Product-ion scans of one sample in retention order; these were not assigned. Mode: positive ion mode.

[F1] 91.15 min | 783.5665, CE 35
622.316 100
639.570 68
764.762 65
766.527 65
728.489 65
400.351 64
382.947 63
643.466 54
521.478 52
529.237 49

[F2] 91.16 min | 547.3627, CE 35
529.521 100
296.313 28
511.403 17
528.851 15
223.147 8
455.362 7
419.321 4
307.363 4
281.131 4
493.474 3

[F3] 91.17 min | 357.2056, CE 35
257.033 100
339.317 83
338.333 40
247.155 23
321.189 11
315.208 8
191.178 5
311.133 3
269.132 3
308.143 3

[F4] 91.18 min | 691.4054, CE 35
529.447 100
673.498 48
511.371 25
655.357 13
501.396 11
461.411 10
437.345 9
672.832 7
547.298 7
441.179 6

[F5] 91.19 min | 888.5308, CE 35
529.409 100
673.272 18
631.485 16
852.818 10
608.140 9
850.362 8
581.133 7
280.207 7
324.336 6
637.291 6

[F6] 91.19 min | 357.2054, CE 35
257.071 100
339.350 83
338.344 31
247.109 20
325.275 11
321.173 7
296.350 5
315.077 4
297.198 4
329.242 4

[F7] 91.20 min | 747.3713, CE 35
519.324 100
520.449 53
469.268 38
730.645 16
470.143 12
680.569 11
687.895 10
586.338 10
729.634 8
732.702 7

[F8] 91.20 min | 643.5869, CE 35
625.368 100
576.539 67
607.439 66
611.940 45
569.299 45
626.399 43
462.960 41
430.009 40
337.068 40
497.234 39

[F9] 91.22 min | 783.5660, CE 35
542.521 100
591.236 92
409.113 86
593.047 81
503.524 80
765.084 73
432.989 56
610.739 55
621.352 50
523.510 50

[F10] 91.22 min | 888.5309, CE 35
529.411 100
673.326 48
851.038 18
691.546 17
511.459 14
761.503 13
835.600 12
852.044 11
509.183 9
798.305 7

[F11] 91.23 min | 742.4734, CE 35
545.332 100
724.181 72
689.487 51
706.982 50
722.478 39
344.056 27
512.943 22
705.943 20
485.802 20
465.539 19

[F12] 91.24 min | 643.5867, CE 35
625.488 100
525.278 66
607.873 50
572.914 43
394.303 42
513.102 41
425.409 36
529.549 36
597.230 36
399.192 32

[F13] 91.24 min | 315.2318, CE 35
283.142 100
173.066 14
265.152 11
297.182 10
136.918 6
171.011 6
175.051 4
145.055 3
255.292 2
134.964 2

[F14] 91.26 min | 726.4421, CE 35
529.444 100
691.323 32
511.456 31
461.353 18
547.235 14
673.282 14
297.112 12
437.334 9
419.385 7
707.535 6

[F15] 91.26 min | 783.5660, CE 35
503.411 100
747.399 98
765.146 65
521.327 39
765.849 34
393.182 32
497.456 32
352.300 29
246.157 29
311.381 28

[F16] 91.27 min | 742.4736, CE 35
545.257 100
689.379 41
706.893 35
724.311 29
725.357 27
577.535 25
599.692 20
485.416 18
254.772 18
397.790 13

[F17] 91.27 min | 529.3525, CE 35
511.386 100
223.171 20
455.310 15
419.453 14
437.432 13
493.393 6
279.211 6
512.405 5
311.172 5
485.237 5

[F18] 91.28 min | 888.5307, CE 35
530.348 100
674.490 61
529.474 57
727.115 52
685.446 51
871.443 37
783.066 35
857.680 31
799.742 26
418.870 25

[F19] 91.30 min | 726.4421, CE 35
529.453 100
511.445 29
461.287 19
691.290 17
707.468 15
547.317 14
673.436 12
708.647 10
419.468 8
493.538 8

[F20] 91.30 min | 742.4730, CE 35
545.421 100
724.568 30
707.073 28
723.661 27
689.324 19
671.183 18
725.529 17
233.071 16
506.343 12
271.144 12

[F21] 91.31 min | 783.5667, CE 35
515.268 100
503.436 100
479.476 79
509.221 79
765.368 74
766.112 74
723.443 71
395.359 66
671.422 59
363.341 58

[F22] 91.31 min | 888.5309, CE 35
530.505 100
674.528 55
692.243 47
707.084 46
673.866 45
529.278 37
629.688 33
868.755 32
632.477 30
512.245 30

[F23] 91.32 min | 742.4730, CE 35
546.453 100
725.290 73
492.249 36
545.761 31
707.814 31
253.105 26
395.082 25
685.556 22
708.435 20
559.456 20

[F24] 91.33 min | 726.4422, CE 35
529.422 100
511.533 30
461.454 28
691.452 17
708.333 14
437.376 11
673.544 11
501.415 9
690.223 8
547.180 6

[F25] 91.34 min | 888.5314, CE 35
530.207 100
871.401 36
674.269 31
633.223 25
707.101 25
530.912 19
723.328 16
638.523 16
790.400 12
753.452 9

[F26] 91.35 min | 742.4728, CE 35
546.551 100
581.226 60
725.534 58
545.437 43
509.591 34
643.250 34
390.923 30
563.221 28
690.286 27
286.309 24

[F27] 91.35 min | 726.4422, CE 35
529.913 100
530.563 54
692.291 45
709.406 39
708.620 26
392.317 23
674.291 21
662.981 21
553.410 21
574.716 20

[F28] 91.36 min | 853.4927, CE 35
835.501 100
465.251 51
745.237 41
737.378 40
437.230 31
496.314 27
492.337 26
347.035 25
689.588 25
752.912 22

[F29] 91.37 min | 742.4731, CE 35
546.504 100
725.540 42
418.712 30
602.648 26
581.498 25
545.362 25
664.360 22
724.883 22
481.166 21
669.443 19

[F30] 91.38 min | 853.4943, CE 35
692.122 100
271.235 98
835.593 81
461.545 80
592.572 47
791.681 47
812.101 47
528.423 41
669.314 39
555.498 39

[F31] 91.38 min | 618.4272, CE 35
582.349 100
600.447 83
490.328 28
477.382 25
383.300 24
255.213 22
270.285 20
221.049 19
567.434 18
286.248 17

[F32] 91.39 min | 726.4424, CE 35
709.258 100
529.599 76
664.391 70
530.609 64
512.439 46
539.516 46
559.594 45
667.548 42
609.464 42
451.382 38

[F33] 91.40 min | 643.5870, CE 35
625.480 100
611.199 48
325.167 30
409.101 28
413.429 26
357.245 25
641.583 24
335.338 22
367.376 21
508.474 20

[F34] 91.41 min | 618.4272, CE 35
582.367 100
600.344 95
255.127 28
477.388 27
383.211 19
225.232 18
414.426 16
567.402 15
364.763 15
490.383 15

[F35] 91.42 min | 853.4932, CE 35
563.488 100
809.720 97
279.319 83
682.293 78
620.572 58
748.794 55
835.610 51
296.929 42
793.510 42
493.219 42

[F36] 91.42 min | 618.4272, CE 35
601.482 100
583.444 98
565.316 28
384.413 26
559.547 25
415.332 24
299.351 19
509.465 18
225.204 16
271.167 15

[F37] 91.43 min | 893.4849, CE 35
681.369 100
615.327 33
731.486 12
682.445 7
453.331 5
519.337 3

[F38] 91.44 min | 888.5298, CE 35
675.452 100
531.443 71
529.144 49
756.150 21
530.464 17
673.399 16
515.454 15
524.415 14
391.407 14
870.935 14

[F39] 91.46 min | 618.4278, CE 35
600.301 100
582.368 99
490.329 24
221.090 22
477.407 22
255.207 21
383.426 21
414.354 19
365.325 16
439.419 15

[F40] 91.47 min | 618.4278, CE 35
583.479 100
601.183 73
232.981 24
384.266 24
478.387 17
429.671 16
491.489 16
286.082 15
490.476 13
223.150 13

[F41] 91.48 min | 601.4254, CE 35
583.440 100
565.187 25
582.809 18
521.303 12
411.349 11
271.183 11
513.511 10
543.318 9
475.474 9
443.150 8

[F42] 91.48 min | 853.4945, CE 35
808.095 100
575.228 79
674.171 47
781.514 43
496.464 38
451.009 34
774.622 33
791.333 29
691.469 27
369.233 27

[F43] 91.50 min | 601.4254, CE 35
583.341 100
565.366 19
558.346 17
573.566 14
411.327 12
415.170 9
323.132 9
584.122 9
209.074 9
283.110 9

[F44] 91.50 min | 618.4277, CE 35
583.362 100
601.086 82
601.822 40
415.374 39
298.977 31
256.221 26
226.116 24
363.440 23
565.329 22
255.176 22

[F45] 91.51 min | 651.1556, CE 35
271.078 100
519.077 57
433.034 5
565.039 4
475.137 4
632.877 3

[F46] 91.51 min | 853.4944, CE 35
409.437 100
754.849 79
811.830 66
503.538 66
714.318 63
794.364 63
592.206 60
693.541 56
346.189 54
578.152 51

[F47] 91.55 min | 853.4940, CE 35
657.675 100
753.070 91
766.487 83
548.147 69
315.310 69
260.989 63
834.077 56
575.593 53
836.292 53
368.379 46

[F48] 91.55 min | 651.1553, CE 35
271.109 100
519.111 58
433.118 6
565.049 5
475.010 3
633.257 2

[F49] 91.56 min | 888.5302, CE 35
531.649 100
675.438 87
691.410 42
529.384 40
756.420 35
693.407 29
530.568 25
842.674 15
787.960 15
707.748 13

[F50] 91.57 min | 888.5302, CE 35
529.492 100
673.432 37
655.540 13
691.378 10
511.321 8
631.292 7
672.789 5
632.389 5
637.539 4
659.460 3

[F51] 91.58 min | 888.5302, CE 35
675.375 100
531.642 34
531.039 27
872.357 26
673.264 23
530.281 17
515.330 15
732.801 15
634.411 15
854.815 14

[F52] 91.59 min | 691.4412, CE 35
673.554 100
529.421 79
672.914 48
655.538 44
461.337 20
637.547 19
369.306 17
335.242 15
413.392 15
443.238 15

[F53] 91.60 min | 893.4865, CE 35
681.413 100
615.266 35
731.410 9
682.450 7
453.218 4
519.374 4
405.176 2

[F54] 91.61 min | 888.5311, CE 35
529.455 100
673.350 58
631.327 11
655.425 9
691.355 8
511.401 6
672.740 5
613.261 5
632.485 5
660.297 5

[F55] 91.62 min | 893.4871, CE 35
681.418 100
615.297 35
731.482 10
682.419 5
519.484 5
453.379 4
616.336 3

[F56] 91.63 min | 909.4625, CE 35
697.193 100
631.300 32
679.409 12
747.497 10
846.535 6
482.952 6
715.533 5
554.416 5
576.854 5
890.657 4

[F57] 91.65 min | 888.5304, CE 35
529.457 100
673.294 59
631.318 11
691.201 11
655.415 9
437.312 5
835.490 5
637.454 5
851.993 5
511.522 4

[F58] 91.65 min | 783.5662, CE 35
765.280 100
433.203 27
521.554 26
589.731 25
747.836 24
642.472 21
595.639 19
749.500 16
503.567 16
501.712 15

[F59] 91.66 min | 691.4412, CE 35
673.375 100
529.366 58
655.563 32
547.439 19
413.410 15
337.289 15
387.393 12
637.508 11
419.281 10
395.397 10

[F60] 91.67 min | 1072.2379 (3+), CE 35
675.742 100
1348.336 98
1221.369 92
1000.503 90
1033.235 83
1092.614 82
934.212 63
835.554 61
552.393 59
960.726 56

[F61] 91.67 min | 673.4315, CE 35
655.359 100
637.327 46
461.385 29
369.339 23
293.005 20
351.278 19
587.088 19
619.398 14
443.379 14
581.447 13

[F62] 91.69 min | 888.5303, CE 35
530.580 100
674.463 67
529.609 42
853.706 40
673.566 33
335.276 25
692.676 25
719.531 21
739.144 14
854.446 13

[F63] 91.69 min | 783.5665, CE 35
503.399 100
765.566 78
373.273 35
766.883 34
738.538 31
363.221 30
533.275 30
333.222 29
459.466 28
402.886 27

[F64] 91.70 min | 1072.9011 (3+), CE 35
1000.853 100
999.787 96
1354.690 92
1396.975 49
489.331 45
1544.495 44
960.320 41
1356.440 37
875.654 36
798.038 33

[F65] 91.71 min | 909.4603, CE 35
697.323 100
631.211 24
747.383 11
891.607 7
649.367 7
777.285 4
532.861 3
541.241 3
702.259 3
779.532 3

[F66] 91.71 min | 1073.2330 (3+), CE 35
1220.571 100
774.331 57
489.503 49
1405.964 38
1221.646 34
1838.018 31
960.560 31
1356.348 29
775.558 28
1127.272 26

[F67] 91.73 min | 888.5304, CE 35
530.383 100
529.339 57
674.501 51
871.079 15
673.594 12
435.409 11
742.617 11
609.284 11
815.747 11
853.661 10

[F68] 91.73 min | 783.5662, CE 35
521.464 100
765.238 100
503.020 76
665.044 56
755.849 54
503.784 53
593.548 53
293.307 52
419.190 46
621.494 39

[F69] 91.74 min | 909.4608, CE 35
697.270 100
631.384 52
747.535 10
779.151 8
797.333 7
849.648 6
775.446 6
649.430 6
697.873 5
881.112 5

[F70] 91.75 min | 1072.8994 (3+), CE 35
1128.151 100
1031.483 60
962.112 51
974.500 50
1033.520 50
1469.248 49
1348.137 46
960.451 45
1102.203 43
608.691 38

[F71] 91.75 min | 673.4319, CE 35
655.326 100
637.503 48
369.248 28
461.230 25
443.287 16
351.317 16
395.205 14
339.285 13
425.416 12
601.181 11

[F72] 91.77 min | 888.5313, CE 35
530.534 100
674.555 32
529.550 27
692.412 12
573.212 11
673.903 10
691.554 10
405.272 9
438.498 9
815.504 8

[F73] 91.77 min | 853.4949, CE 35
656.717 100
721.576 72
409.323 70
777.655 65
835.628 57
576.183 53
709.095 53
809.925 51
779.808 49
845.068 49

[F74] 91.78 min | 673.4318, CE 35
655.433 100
637.417 49
395.141 20
387.329 19
461.326 16
587.126 16
369.277 15
269.265 15
529.367 14
443.398 12

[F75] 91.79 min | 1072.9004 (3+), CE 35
884.535 100
1000.634 85
1031.032 77
852.676 56
1056.624 50
1850.115 49
990.474 48
1546.449 47
1247.949 46
1514.039 43

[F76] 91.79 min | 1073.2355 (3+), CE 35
1056.908 100
1221.013 73
1348.674 61
934.077 55
432.540 55
1222.765 54
1470.853 53
974.764 50
613.075 49
1257.024 48

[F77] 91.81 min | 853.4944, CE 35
835.513 100
691.018 77
529.428 71
405.434 70
689.445 53
765.660 49
561.352 42
779.471 42
637.651 39
723.587 39

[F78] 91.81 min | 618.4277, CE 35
582.313 100
600.370 70
255.101 31
233.149 27
490.478 25
383.364 23
221.100 21
196.997 18
414.460 16
213.118 15

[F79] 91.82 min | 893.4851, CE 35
682.385 100
681.420 36
616.378 29
615.288 22
732.497 12
683.344 5
519.376 4
731.376 3
520.423 3
405.241 3

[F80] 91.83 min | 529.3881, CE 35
511.362 100
437.400 81
455.356 41
419.427 30
473.387 28
195.150 23
395.290 22
493.522 18
339.338 11
401.464 10

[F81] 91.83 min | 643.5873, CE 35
625.256 100
437.201 63
493.282 48
454.353 36
423.049 36
381.043 34
584.488 34
293.159 31
594.945 30
395.248 27

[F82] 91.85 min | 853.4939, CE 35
529.657 100
656.556 88
719.362 84
733.531 73
351.383 73
423.084 70
673.843 56
767.573 56
835.482 56
289.227 48

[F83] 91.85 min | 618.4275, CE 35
582.326 100
600.141 87
490.418 28
221.143 27
383.287 25
337.254 18
427.393 17
199.102 17
225.185 17
319.056 16

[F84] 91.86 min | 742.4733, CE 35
545.474 100
724.480 30
526.804 18
599.424 17
467.516 16
590.534 15
684.369 12
423.078 11
725.118 11
689.014 10

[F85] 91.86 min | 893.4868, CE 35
682.384 100
681.408 42
616.347 30
615.298 21
732.497 13
520.425 4
683.379 4
519.428 3
453.351 3
731.341 3

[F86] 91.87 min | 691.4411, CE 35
674.430 100
530.461 46
656.578 39
675.440 28
673.381 22
548.303 20
643.314 19
632.669 18
647.662 16
647.026 16

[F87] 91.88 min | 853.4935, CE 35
385.281 100
817.968 75
728.850 57
800.720 54
422.206 54
379.313 51
683.553 37
548.514 34
836.525 31
657.393 29

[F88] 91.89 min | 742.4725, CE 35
725.186 100
545.413 84
724.113 59
710.404 38
707.302 26
527.501 24
323.396 16
705.572 16
597.850 15
561.523 13

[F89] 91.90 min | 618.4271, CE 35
582.346 100
600.267 55
221.141 50
233.162 38
428.306 33
490.352 24
261.259 22
601.347 21
197.215 20
360.339 20

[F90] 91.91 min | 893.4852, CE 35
682.409 100
681.374 37
616.390 35
615.268 24
732.607 12
683.549 4
731.488 4
453.492 3
519.373 3
520.365 3

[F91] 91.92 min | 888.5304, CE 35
674.966 100
530.488 74
455.240 60
529.480 52
693.408 35
675.684 33
316.315 27
657.432 26
747.319 25
577.638 24

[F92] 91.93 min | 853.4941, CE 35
836.813 100
720.273 92
334.265 76
529.371 55
597.889 51
807.293 44
692.492 39
819.092 35
626.748 31
780.049 29

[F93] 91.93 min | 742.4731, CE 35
545.365 100
527.503 53
689.442 37
706.765 31
660.495 22
691.077 18
570.383 16
636.455 13
707.476 12
711.979 9

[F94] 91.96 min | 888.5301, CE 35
531.603 100
530.355 47
675.556 44
529.199 31
455.474 26
809.241 22
752.458 21
846.583 16
854.826 12
715.334 11

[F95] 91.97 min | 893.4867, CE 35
681.366 100
615.331 57
731.459 11
682.452 6
453.331 6
519.340 5
616.390 2
405.272 2

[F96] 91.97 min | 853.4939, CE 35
836.199 100
744.966 93
600.419 93
627.331 90
837.330 80
713.987 70
572.358 66
650.480 64
490.015 64
661.219 49

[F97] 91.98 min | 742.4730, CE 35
725.529 100
546.528 84
527.461 71
581.390 45
726.596 44
697.214 37
545.502 35
513.685 34
550.604 33
561.588 33

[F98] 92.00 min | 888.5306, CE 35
529.396 100
673.398 60
511.407 13
691.201 12
655.422 9
637.535 7
852.562 5
754.243 4
672.797 4
835.064 4

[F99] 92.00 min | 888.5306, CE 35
530.606 100
674.319 67
531.509 52
529.307 49
455.240 48
871.990 38
692.488 37
693.477 27
855.159 27
826.359 23

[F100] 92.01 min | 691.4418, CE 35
673.368 100
529.453 60
655.351 45
637.538 20
337.211 20
547.449 19
413.173 12
369.341 11
613.701 10
411.301 9

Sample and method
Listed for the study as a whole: Petroselinum crispum, blank sample
MS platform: LTQ-FT (Thermo Fisher Scientific)
Sample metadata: treatment: greenhouse grown, 34S labeled; tissue: shoot; cultivar: Paramount; organism: Petroselinum crispum
Project: LC-MS analysis of parsley
Repository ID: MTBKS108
